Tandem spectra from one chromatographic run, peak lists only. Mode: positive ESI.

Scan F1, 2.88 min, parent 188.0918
82.029 (49), 86.060 (184), 96.044 (163), 98.060 (29), 114.055 (455), 128.071 (999), 129.055 (36), 142.050 (31), 146.081 (844), 156.066 (405), 188.092 (96)

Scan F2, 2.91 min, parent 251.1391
135.091 (28), 136.076 (22), 152.071 (26), 187.125 (22), 200.095 (25), 205.136 (27), 206.118 (35), 215.083 (49), 215.118 (458), 219.113 (33), 233.093 (118), 233.129 (301), 234.112 (40), 251.140 (999)

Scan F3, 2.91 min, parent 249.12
152.071 (39), 188.094 (33), 203.119 (78), 216.090 (82), 231.076 (36), 231.113 (999), 231.151 (31), 249.124 (621)

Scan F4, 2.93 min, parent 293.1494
173.095 (11), 206.118 (48), 229.136 (20), 231.150 (51), 235.144 (11), 247.112 (15), 247.145 (55), 248.127 (15), 249.160 (30), 261.126 (20), 275.103 (33), 275.139 (196), 276.122 (13), 293.150 (999)

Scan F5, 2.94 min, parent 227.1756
83.086 (43), 100.112 (999), 107.085 (23), 121.065 (23), 139.086 (26), 163.039 (20), 163.076 (26), 167.070 (21), 181.086 (41), 182.118 (21), 209.045 (40), 209.165 (319), 227.175 (464)

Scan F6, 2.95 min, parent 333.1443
109.065 (21), 110.060 (21), 111.044 (21), 241.099 (88), 242.104 (74), 255.112 (22), 273.124 (94), 287.135 (29), 298.101 (21), 301.118 (999), 315.094 (33), 315.133 (114), 333.145 (920)

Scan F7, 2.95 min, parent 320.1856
176.107 (10), 178.087 (13), 239.092 (18), 257.102 (15), 258.150 (11), 267.086 (13), 284.102 (12), 285.096 (21), 285.130 (10), 302.108 (19), 302.146 (28), 302.180 (24), 303.135 (14), 320.186 (999)

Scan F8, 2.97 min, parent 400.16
255.101 (219), 257.117 (218), 273.112 (349), 301.107 (472), 319.081 (289), 319.118 (576), 329.102 (307), 337.091 (261), 337.129 (395), 347.113 (772), 365.086 (373), 365.124 (999), 383.137 (562), 400.155 (289)

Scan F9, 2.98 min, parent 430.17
285.112 (414), 313.106 (447), 331.080 (416), 331.118 (819), 349.091 (581), 349.129 (870), 359.113 (598), 367.099 (433), 367.142 (388), 377.085 (664), 377.124 (899), 395.096 (940), 395.135 (999), 413.152 (400)

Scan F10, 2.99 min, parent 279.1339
149.023 (53), 217.135 (36), 219.115 (31), 229.097 (39), 233.132 (60), 234.112 (29), 235.145 (49), 243.114 (50), 247.108 (48), 261.087 (36), 261.124 (364), 261.160 (53), 262.107 (39), 279.135 (999)

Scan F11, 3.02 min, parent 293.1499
127.050 (45), 215.120 (26), 219.070 (47), 233.130 (19), 234.113 (18), 247.108 (17), 247.146 (36), 249.160 (19), 257.128 (24), 261.123 (59), 275.103 (37), 275.139 (205), 276.125 (21), 293.151 (999)

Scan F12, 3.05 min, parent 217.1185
79.054 (50), 96.081 (974), 100.039 (137), 102.091 (44), 124.076 (202), 125.060 (52), 139.087 (382), 140.071 (49), 142.086 (727), 143.045 (239), 157.098 (55), 171.113 (191), 185.092 (452), 217.119 (999)

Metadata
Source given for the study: environmental samples
Acquired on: Q Exactive
This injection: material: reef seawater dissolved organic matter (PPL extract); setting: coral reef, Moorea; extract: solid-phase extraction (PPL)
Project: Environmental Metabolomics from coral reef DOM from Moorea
